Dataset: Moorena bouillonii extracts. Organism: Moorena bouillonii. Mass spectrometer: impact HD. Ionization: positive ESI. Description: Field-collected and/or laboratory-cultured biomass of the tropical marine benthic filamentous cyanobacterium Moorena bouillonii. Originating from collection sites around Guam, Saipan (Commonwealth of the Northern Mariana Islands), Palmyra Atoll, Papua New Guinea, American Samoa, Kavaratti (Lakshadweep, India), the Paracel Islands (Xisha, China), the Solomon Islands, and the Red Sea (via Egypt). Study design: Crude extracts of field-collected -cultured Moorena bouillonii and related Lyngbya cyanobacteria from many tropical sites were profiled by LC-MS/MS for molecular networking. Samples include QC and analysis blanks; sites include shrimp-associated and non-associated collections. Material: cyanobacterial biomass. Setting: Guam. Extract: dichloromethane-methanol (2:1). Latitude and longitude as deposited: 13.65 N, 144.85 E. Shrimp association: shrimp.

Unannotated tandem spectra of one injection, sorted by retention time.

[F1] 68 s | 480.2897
• 100.0833 31
• 146.0945 21
• 168.0792 28
• 293.1607 29
• 321.1572 999
• 322.1604 193
• 323.1635 28
• 335.1733 43
• 350.2632 24
• 353.1848 790
• 354.1888 167
• 355.1197 41
• 355.1909 22
• 448.2624 395
• 449.2649 109
• 477.3658 29
• 480.2897 497

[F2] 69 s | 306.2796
• 83.0536 16
• 100.0828 20
• 125.0815 108
• 142.1102 63
• 179.9725 9
• 207.1688 10
• 207.9716 8
• 224.1961 140
• 225.1997 17
• 306.2793 999

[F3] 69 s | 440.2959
• 93.0392 97
• 95.0554 155
• 100.0822 801
• 105.0413 162
• 107.0568 107
• 109.0362 117
• 119.0594 152
• 121.0749 78
• 123.0538 102
• 133.0762 154
• 136.0515 273
• 143.0633 89
• 145.0774 106
• 146.0940 999
• 147.0950 363
• 161.1105 171
• 168.0806 403
• 175.1277 417
• 179.1227 111
• 185.1109 433
• 203.1258 329
• 221.1372 173
• 235.1526 78
• 253.1655 82
• 321.2072 144
• 354.2102 85
• 380.2722 139
• 398.2808 98

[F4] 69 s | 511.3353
• 100.0828 645
• 146.0942 999
• 147.0964 127
• 156.0425 90
• 175.1278 147
• 182.0618 111
• 203.1253 213
• 222.0968 116
• 224.1840 105
• 234.1698 196
• 250.1663 76
• 252.1811 694
• 253.1864 96
• 268.1765 77
• 310.1909 106
• 320.2109 109
• 338.2236 126
• 348.2076 226
• 350.2250 384
• 351.2285 78
• 366.2191 358
• 367.2238 82
• 382.2519 182
• 449.3331 121
• 477.3275 402
• 478.3307 115
• 493.3216 169
• 509.3556 201

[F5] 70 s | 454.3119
• 95.0560 59
• 100.0827 511
• 101.0861 58
• 105.0416 57
• 107.0578 64
• 109.0364 57
• 113.0320 86
• 119.0591 63
• 125.0337 131
• 145.0785 61
• 146.0940 999
• 147.0957 152
• 151.0527 61
• 161.0748 58
• 161.1102 96
• 163.0899 76
• 165.0700 268
• 165.1056 69
• 173.1113 122
• 191.1231 98
• 199.1295 73
• 201.1100 100
• 217.1414 107
• 255.1598 60
• 273.1733 195
• 274.1764 57
• 291.1827 121
• 454.3090 83

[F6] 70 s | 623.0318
• 289.9312 57
• 331.9445 94
• 351.9511 66
• 353.9484 42
• 373.9573 38
• 393.9644 181
• 413.9714 127
• 415.9674 117
• 455.9823 155
• 457.9796 61
• 475.9901 176
• 477.9861 339
• 478.9844 41
• 540.0040 852
• 541.0073 101
• 558.0153 272
• 623.0314 999

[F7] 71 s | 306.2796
• 83.0540 17
• 100.0831 22
• 125.0814 118
• 126.0845 7
• 142.1100 61
• 143.1138 6
• 179.9737 6
• 207.1671 11
• 224.1960 138
• 225.1985 18
• 306.2795 999

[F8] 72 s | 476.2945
• 100.0833 51
• 146.0955 23
• 277.1284 195
• 278.1311 26
• 293.1607 52
• 321.1573 20
• 331.1782 23
• 349.1899 999
• 350.1933 239
• 350.2609 60
• 351.1939 29
• 353.1841 20
• 404.2348 81
• 405.2386 23
• 420.2667 43
• 476.2947 528

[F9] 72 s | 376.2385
• 100.0825 38
• 117.0425 23
• 145.0787 21
• 168.0772 35
• 217.0834 24
• 229.0841 23
• 245.0817 30
• 249.1318 999
• 250.1347 110
• 376.2383 615

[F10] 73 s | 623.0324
• 289.9308 59
• 331.9445 96
• 351.9524 77
• 353.9470 47
• 393.9637 198
• 413.9717 102
• 415.9658 113
• 455.9821 163
• 457.9774 51
• 475.9904 185
• 477.9856 334
• 540.0037 844
• 541.0070 94
• 558.0144 266
• 623.0311 999

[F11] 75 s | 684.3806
• 99.0146 84
• 128.0819 25
• 150.0682 257
• 151.0715 28
• 156.0800 59
• 164.0856 188
• 165.0889 23
• 224.1494 32
• 248.1139 635
• 249.1173 115
• 276.1106 999
• 277.1143 182
• 278.1172 22
• 403.2163 480
• 404.2201 141
• 446.2965 25
• 530.3205 202
• 531.3222 69

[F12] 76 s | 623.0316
• 269.9231 40
• 289.9304 53
• 290.9164 36
• 329.9487 38
• 331.9440 94
• 351.9515 82
• 353.9482 38
• 393.9649 200
• 395.9603 41
• 413.9713 143
• 415.9683 115
• 455.9836 184
• 457.9796 61
• 475.9899 190
• 477.9859 334
• 478.9871 37
• 540.0042 868
• 541.0068 109
• 558.0156 296
• 623.0318 999

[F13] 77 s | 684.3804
• 99.0147 48
• 128.0816 27
• 150.0683 113
• 156.0798 75
• 164.0853 253
• 165.0889 28
• 224.1478 33
• 248.1136 792
• 249.1170 126
• 276.1105 999
• 277.1140 185
• 403.2164 563
• 404.2198 146
• 405.2231 22
• 446.2978 36
• 530.3201 237
• 531.3238 83

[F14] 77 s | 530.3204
• 99.0147 22
• 100.0833 58
• 121.0388 38
• 128.0811 27
• 146.0935 50
• 150.0696 57
• 156.0798 32
• 164.0854 475
• 165.0884 51
• 190.0682 32
• 203.1250 28
• 224.1490 43
• 248.1136 999
• 249.1171 165
• 276.1104 565
• 277.1141 92
• 403.2168 185
• 404.2231 71
• 406.2155 183
• 407.2168 28
• 530.3207 42

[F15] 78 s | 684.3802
• 99.0149 27
• 121.0382 22
• 128.0818 32
• 150.0684 74
• 156.0797 79
• 164.0855 286
• 165.0890 33
• 224.1482 34
• 248.1138 920
• 249.1174 153
• 276.1104 999
• 277.1139 175
• 403.2162 555
• 404.2197 147
• 405.2229 21
• 446.2969 29
• 530.3196 231
• 531.3229 79

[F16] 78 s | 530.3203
• 100.0820 31
• 128.0822 26
• 146.0938 38
• 156.0790 30
• 164.0852 557
• 165.0899 56
• 190.0679 28
• 224.1485 35
• 248.1134 999
• 249.1169 156
• 276.1105 530
• 277.1135 106
• 403.2163 157
• 404.2221 44
• 406.2146 178
• 407.2166 29
• 530.3157 50

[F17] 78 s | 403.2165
• 105.0412 34
• 109.0743 26
• 121.0388 39
• 135.0530 23
• 143.0620 21
• 150.0685 77
• 164.0856 999
• 165.0889 115
• 190.0667 59
• 248.1131 401
• 249.1175 72
• 276.1108 46

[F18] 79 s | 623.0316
• 269.9237 36
• 289.9314 54
• 329.9493 36
• 331.9451 109
• 351.9519 60
• 353.9464 40
• 373.9581 42
• 393.9643 172
• 395.9610 41
• 413.9719 122
• 415.9675 117
• 455.9842 138
• 457.9794 54
• 475.9901 192
• 477.9855 358
• 478.9820 39
• 540.0043 856
• 541.0061 96
• 558.0157 297
• 623.0320 999

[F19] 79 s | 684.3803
• 121.0389 22
• 128.0815 35
• 150.0683 29
• 156.0795 87
• 164.0856 329
• 165.0894 40
• 224.1482 33
• 248.1139 999
• 249.1175 167
• 276.1107 999
• 277.1135 183
• 278.1160 20
• 283.1891 20
• 403.2166 588
• 404.2199 152
• 405.2227 23
• 446.2952 33
• 530.3203 250
• 531.3234 91

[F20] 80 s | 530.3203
• 100.0825 25
• 121.0381 26
• 128.0807 25
• 146.0946 35
• 156.0801 42
• 164.0856 496
• 165.0892 55
• 203.1261 21
• 224.1490 34
• 248.1138 999
• 249.1168 152
• 276.1103 501
• 277.1136 83
• 403.2171 180
• 404.2205 53
• 406.2144 199
• 407.2173 20
• 528.2875 21
• 530.3193 49

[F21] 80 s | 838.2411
• 126.0651 57
• 171.9859 79
• 186.0938 49
• 196.0242 100
• 214.0361 104
• 367.0339 54
• 376.1108 76
• 389.1071 30
• 482.2248 24
• 552.1443 52
• 591.0757 35
• 593.0781 29
• 698.2553 29
• 740.2101 39
• 742.2475 235
• 743.2487 84
• 744.2477 45
• 776.1988 53
• 777.2000 28
• 778.2227 650
• 779.2247 284
• 780.2214 329
• 781.2255 104
• 782.2165 32
• 802.2670 43
• 803.2750 23
• 836.2212 57
• 838.2444 999

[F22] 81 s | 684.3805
• 121.0383 26
• 128.0817 34
• 156.0796 88
• 164.0857 300
• 165.0890 42
• 224.1485 38
• 248.1137 999
• 249.1173 167
• 276.1105 978
• 277.1136 175
• 283.1904 21
• 403.2164 562
• 404.2199 155
• 405.2229 23
• 446.2979 31
• 530.3199 248
• 531.3240 77

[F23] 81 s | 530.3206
• 100.0828 45
• 121.0382 37
• 128.0809 23
• 146.0932 68
• 156.0792 30
• 164.0856 558
• 165.0886 57
• 185.1133 20
• 190.0664 27
• 203.1257 24
• 224.1485 34
• 248.1139 999
• 249.1170 159
• 250.1200 23
• 276.1100 476
• 277.1127 87
• 401.0729 43
• 403.2179 188
• 404.2206 61
• 406.2148 205
• 407.2157 28
• 470.2840 51
• 505.2836 22
• 527.2985 21
• 528.1733 32
• 528.3245 20
• 530.3156 97

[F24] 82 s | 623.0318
• 171.0440 67
• 289.9313 62
• 331.9443 106
• 351.9512 74
• 353.9472 39
• 373.9589 38
• 393.9642 184
• 413.9715 125
• 415.9660 119
• 455.9832 180
• 457.9791 52
• 475.9895 158
• 477.9846 342
• 478.9853 39
• 540.0042 902
• 541.0078 97
• 558.0158 288
• 623.0319 999

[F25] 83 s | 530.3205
• 100.0830 88
• 121.0382 35
• 128.0815 28
• 146.0939 90
• 156.0807 22
• 164.0855 559
• 165.0897 62
• 175.1263 25
• 190.0681 33
• 224.1482 41
• 248.1138 999
• 249.1169 188
• 250.1216 27
• 274.1647 35
• 276.1100 529
• 277.1148 80
• 401.0694 50
• 403.2168 177
• 404.2317 147
• 405.2361 25
• 406.2153 243
• 407.2156 33
• 470.2839 147
• 471.2876 36
• 488.2566 21
• 505.2849 27
• 528.1707 44
• 528.2972 28

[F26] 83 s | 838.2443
• 100.0820 19
• 126.0664 22
• 171.9856 31
• 196.0233 28
• 214.0362 29
• 367.0320 19
• 376.1114 79
• 377.1161 19
• 389.1076 33
• 461.2563 19
• 482.2266 20
• 591.0810 23
• 698.2546 32
• 742.2468 243
• 743.2493 84
• 744.2484 35
• 776.2068 54
• 777.2126 24
• 778.2224 675
• 779.2275 267
• 780.2214 318
• 781.2243 82
• 782.2189 28
• 802.2690 65
• 803.2723 19
• 836.2267 56
• 836.4236 36
• 838.2449 999

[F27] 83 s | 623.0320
• 171.0445 48
• 289.9321 53
• 331.9449 83
• 351.9511 67
• 373.9572 41
• 393.9637 178
• 395.9624 40
• 413.9703 137
• 415.9677 128
• 455.9837 157
• 457.9778 65
• 475.9901 182
• 477.9860 331
• 478.9818 39
• 540.0038 898
• 541.0069 114
• 558.0154 280
• 623.0314 999

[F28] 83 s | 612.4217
• 84.9965 352
• 100.0826 445
• 101.0853 32
• 103.0097 52
• 135.0558 25
• 155.0477 151
• 156.1158 346
• 157.0636 308
• 157.1198 51
• 158.0677 31
• 171.0803 51
• 183.0451 49
• 185.0613 467
• 186.0652 63
• 199.0785 62
• 210.1321 58
• 282.1589 84
• 284.1740 113
• 301.2368 23
• 310.1545 147
• 311.1570 33
• 312.1701 999
• 313.1730 150
• 314.1728 27
• 326.1866 136
• 327.1890 61
• 609.2806 66
• 610.2825 36

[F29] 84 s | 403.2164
• 93.0395 38
• 100.0838 74
• 105.0413 59
• 117.0438 41
• 119.0585 49
• 121.0375 68
• 131.0583 47
• 135.0556 58
• 141.0526 43
• 150.0684 36
• 155.0618 37
• 163.0747 38
• 164.0859 999
• 165.0900 150
• 190.0647 62
• 248.1134 512
• 249.1139 39
• 278.1615 69
• 285.0605 40
• 307.1251 74
• 309.1639 120
• 310.1664 40
• 313.0789 53
• 325.1353 135
• 327.1789 57
• 371.2092 45
• 400.2704 46
• 401.2348 67

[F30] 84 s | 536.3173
• 100.0823 25
• 150.0672 24
• 161.0379 34
• 261.1327 41
• 275.1504 29
• 293.1613 144
• 294.1656 35
• 377.1860 999
• 378.1891 216
• 379.1897 32
• 388.2370 22
• 391.2021 25
• 406.2157 30
• 406.2479 38
• 409.2137 734
• 410.2164 151
• 411.2216 23
• 420.2665 51
• 438.2762 20
• 504.2901 278
• 505.2932 89
• 536.3170 795

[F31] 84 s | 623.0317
• 171.0450 39
• 289.9315 50
• 331.9448 93
• 351.9515 58
• 353.9466 38
• 393.9636 162
• 413.9710 99
• 415.9668 103
• 455.9831 168
• 457.9793 47
• 475.9891 160
• 477.9854 311
• 540.0040 831
• 541.0070 94
• 558.0152 253
• 623.0316 999

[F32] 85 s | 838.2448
• 100.0821 22
• 156.0791 22
• 171.9858 20
• 196.0232 20
• 214.0371 21
• 357.1713 32
• 376.1129 56
• 389.1056 24
• 390.1269 21
• 438.1890 20
• 536.3148 57
• 547.1230 15
• 698.2557 40
• 742.2471 208
• 743.2490 91
• 744.2432 41
• 776.2021 33
• 777.2061 17
• 778.2216 600
• 779.2243 242
• 780.2215 266
• 781.2238 90
• 782.2169 18
• 802.2695 55
• 803.2747 26
• 836.2267 50
• 836.4275 55
• 838.2449 999

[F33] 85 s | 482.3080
• 91.0246 73
• 93.0389 95
• 99.0164 98
• 100.0830 573
• 105.0401 113
• 109.0361 69
• 109.0743 70
• 119.0587 88
• 133.0752 102
• 135.0560 60
• 136.0522 61
• 143.0615 85
• 145.0762 90
• 146.0943 999
• 147.0966 147
• 161.1095 82
• 168.0807 69
• 175.1270 147
• 179.1230 93
• 185.1123 203
• 193.1399 61
• 203.1256 152
• 221.1383 271
• 239.1483 93
• 355.1218 114
• 384.2677 674
• 385.2714 148
• 482.3047 119

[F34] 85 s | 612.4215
• 82.9805 66
• 84.9970 398
• 100.0830 526
• 101.0886 25
• 103.0102 31
• 155.0477 419
• 156.0498 24
• 156.1158 447
• 157.0639 330
• 157.1195 49
• 158.0668 30
• 171.0812 98
• 183.0455 171
• 185.0612 479
• 186.0648 53
• 199.0781 107
• 210.1309 129
• 282.1573 160
• 283.1602 32
• 284.1722 132
• 298.1889 40
• 310.1544 459
• 311.1561 65
• 312.1700 999
• 313.1732 226
• 326.1858 194
• 327.1914 41
• 609.3032 37

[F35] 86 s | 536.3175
• 100.0833 23
• 150.0682 24
• 161.0386 40
• 261.1316 46
• 275.1509 22
• 293.1609 153
• 294.1641 23
• 311.1741 22
• 377.1862 999
• 378.1897 214
• 379.1942 41
• 388.2357 21
• 391.2028 23
• 406.2199 28
• 406.2477 60
• 409.2135 768
• 410.2167 178
• 411.2178 35
• 420.2660 47
• 438.2797 25
• 504.2904 312
• 505.2930 98
• 533.3463 30
• 536.3171 790

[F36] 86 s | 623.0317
• 171.0441 39
• 210.1319 55
• 289.9315 62
• 329.9484 39
• 331.9439 93
• 333.9403 36
• 351.9510 70
• 393.9649 165
• 413.9706 112
• 415.9657 107
• 455.9824 158
• 457.9782 47
• 475.9903 186
• 477.9853 307
• 540.0045 813
• 541.0070 86
• 558.0149 260
• 623.0321 999

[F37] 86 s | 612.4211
• 82.9808 75
• 84.9967 446
• 100.0828 569
• 101.0856 45
• 103.0103 77
• 155.0478 403
• 156.0513 34
• 156.1158 491
• 157.0640 343
• 157.1192 64
• 171.0806 53
• 183.0455 201
• 185.0614 453
• 186.0638 46
• 199.0788 92
• 210.1308 285
• 211.1336 52
• 224.1487 35
• 282.1562 192
• 284.1718 141
• 301.2345 32
• 310.1543 445
• 311.1544 64
• 312.1696 999
• 313.1717 161
• 326.1861 225
• 327.1847 42
• 609.2855 46

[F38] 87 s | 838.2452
• 100.0832 26
• 156.0785 54
• 196.0232 41
• 357.1728 181
• 358.1779 33
• 375.0905 35
• 376.1111 38
• 390.1306 27
• 405.1391 72
• 438.1858 33
• 438.3271 52
• 484.2776 45
• 536.3189 71
• 698.2568 26
• 742.2480 200
• 743.2498 73
• 744.2559 39
• 776.2109 39
• 778.2247 494
• 779.2269 196
• 780.2214 233
• 781.2230 81
• 802.2710 64
• 803.2653 26
• 808.2310 27
• 836.2285 54
• 836.4286 93
• 838.2452 999

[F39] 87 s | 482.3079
• 95.0556 66
• 99.0147 112
• 100.0834 416
• 105.0403 122
• 109.0745 65
• 113.0331 88
• 119.0572 61
• 137.0716 61
• 143.0601 83
• 146.0940 999
• 147.0937 147
• 166.0641 80
• 175.1273 206
• 179.1223 64
• 185.1118 156
• 203.1266 125
• 221.1380 226
• 238.0907 108
• 239.1490 144
• 244.0998 72
• 309.1587 65
• 366.2545 65
• 384.2668 548
• 385.2731 90
• 479.2411 78
• 479.2781 79
• 480.2313 167
• 482.3009 91

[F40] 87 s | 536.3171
• 150.0683 34
• 161.0365 30
• 261.1331 47
• 275.1475 22
• 293.1612 140
• 294.1626 29
• 377.1859 999
• 378.1899 208
• 379.1921 36
• 391.2019 24
• 406.2506 91
• 407.2528 25
• 409.2137 675
• 410.2173 166
• 420.2667 52
• 438.2779 21
• 504.2896 262
• 505.2925 80
• 533.3503 36
• 536.3175 739

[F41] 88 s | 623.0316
• 210.1319 111
• 269.9240 41
• 289.9329 49
• 331.9450 96
• 351.9506 81
• 353.9483 38
• 393.9635 193
• 413.9708 130
• 415.9668 149
• 455.9843 161
• 457.9785 66
• 475.9897 178
• 477.9859 344
• 540.0044 919
• 541.0060 99
• 558.0148 304
• 559.0175 37
• 623.0316 999

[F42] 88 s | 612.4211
• 82.9803 67
• 84.9968 365
• 86.0010 27
• 100.0832 448
• 101.0867 42
• 103.0099 43
• 155.0478 245
• 156.1164 434
• 157.0637 307
• 157.1183 43
• 158.0665 30
• 171.0798 49
• 183.0455 121
• 185.0612 440
• 186.0627 41
• 199.0783 61
• 210.1311 534
• 211.1351 52
• 224.1489 65
• 282.1564 110
• 283.1619 27
• 284.1733 121
• 310.1545 287
• 311.1570 59
• 312.1696 999
• 313.1726 149
• 326.1857 157
• 327.1898 35

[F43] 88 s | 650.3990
• 100.0834 14
• 140.9919 43
• 156.1160 42
• 201.0515 21
• 210.1316 212
• 211.1349 31
• 224.1481 29
• 225.0582 18
• 232.1153 57
• 241.0534 394
• 242.0574 42
• 243.0670 19
• 250.1298 16
• 255.0711 47
• 352.1668 19
• 355.2539 23
• 368.1596 404
• 369.1632 75
• 370.1736 27
• 377.2332 18
• 382.1765 69
• 383.1801 15
• 479.2686 39
• 495.2643 268
• 496.2682 61
• 497.2754 15
• 606.3663 14
• 650.3987 999

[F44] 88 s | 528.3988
• 100.0830 999
• 101.0870 54
• 135.0565 78
• 146.0948 36
• 156.1161 320
• 157.1188 33
• 164.0862 24
• 167.9730 32
• 200.1465 744
• 201.1498 109
• 209.0984 35
• 224.0031 22
• 228.1437 864
• 229.1470 138
• 248.1136 67
• 276.1097 22
• 301.2384 29
• 404.2344 218
• 405.2353 26
• 406.2511 76
• 470.2837 130
• 471.2876 33
• 526.1706 28

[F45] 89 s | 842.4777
• 116.0438 59
• 156.0794 57
• 182.0974 28
• 199.1265 46
• 213.1424 54
• 243.1557 28
• 244.1185 73
• 272.1156 119
• 292.0886 46
• 311.2228 144
• 357.1727 999
• 358.1761 232
• 359.1791 31
• 405.1416 351
• 406.1436 91
• 407.1418 27
• 438.3275 325
• 439.3311 94
• 484.2773 244
• 485.2806 71
• 523.3833 28
• 532.2452 83
• 533.2488 27
• 808.2339 369
• 809.2380 132
• 810.2332 109
• 811.2368 27
• 840.2451 33

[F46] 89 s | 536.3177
• 100.0828 28
• 261.1341 49
• 293.1619 123
• 294.1664 23
• 377.1862 999
• 378.1894 240
• 379.1916 28
• 388.2424 55
• 391.2055 34
• 406.2504 668
• 407.2076 36
• 407.2542 226
• 408.2557 30
• 409.2136 720
• 410.2160 194
• 420.2664 58
• 504.2896 297
• 505.2920 90
• 533.3537 276
• 534.3109 33
• 534.3553 176
• 536.3169 760

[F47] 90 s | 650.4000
• 100.0833 28
• 123.0926 15
• 140.9920 57
• 156.1173 35
• 174.0010 21
• 210.1316 208
• 211.1360 28
• 214.0368 20
• 224.1485 26
• 225.0565 20
• 232.1174 50
• 241.0531 390
• 242.0573 27
• 243.0665 17
• 255.0699 86
• 350.1482 13
• 352.1665 34
• 355.2510 16
• 368.1601 401
• 369.1628 63
• 370.1718 26
• 377.2302 20
• 382.1787 97
• 383.1796 14
• 479.2717 24
• 495.2640 251
• 496.2688 67
• 650.3984 999

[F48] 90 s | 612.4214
• 82.9802 46
• 84.9969 405
• 100.0828 485
• 101.0862 38
• 103.0094 33
• 155.0471 293
• 156.1159 410
• 157.0636 327
• 157.1199 39
• 171.0808 57
• 183.0454 135
• 185.0610 479
• 186.0636 42
• 199.0777 64
• 210.1315 697
• 211.1339 86
• 224.1481 156
• 282.1568 112
• 284.1728 171
• 298.1893 38
• 301.2380 32
• 310.1534 246
• 311.1572 39
• 312.1697 999
• 313.1724 192
• 314.1765 29
• 326.1862 141
• 609.2822 31

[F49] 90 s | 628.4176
• 100.0830 71
• 100.9936 26
• 156.1156 90
• 173.0600 25
• 201.0577 21
• 210.1314 999
• 211.1350 142
• 224.1480 175
• 225.1505 21
• 301.2371 24
• 328.1649 73

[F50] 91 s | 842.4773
• 100.0830 20
• 116.0437 42
• 156.0797 56
• 182.0983 28
• 213.1427 49
• 243.1557 31
• 244.1188 72
• 272.1158 124
• 273.1190 21
• 292.0885 49
• 311.2227 140
• 312.2260 26
• 357.1729 999
• 358.1762 235
• 359.1786 32
• 405.1416 343
• 406.1448 84
• 407.1416 27
• 438.3277 333
• 439.3308 91
• 484.2777 240
• 485.2799 72
• 523.3839 28
• 532.2449 82
• 533.2478 27
• 808.2348 218
• 809.2388 81
• 810.2339 65

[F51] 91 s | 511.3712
• 100.0828 167
• 113.0322 999
• 114.0360 65
• 146.0939 130
• 236.1857 120
• 254.1974 397
• 255.2014 72
• 272.2091 874
• 273.2129 149
• 306.2324 70
• 334.2280 163
• 335.2319 47
• 352.2394 164
• 353.3081 112
• 366.2564 163
• 371.3192 47
• 381.3041 243
• 382.3067 68
• 384.2675 148
• 385.2716 48
• 399.3155 969
• 400.3186 230
• 401.3198 42
• 479.3438 98
• 480.3460 40
• 493.3598 138
• 494.3637 39
• 511.3709 214
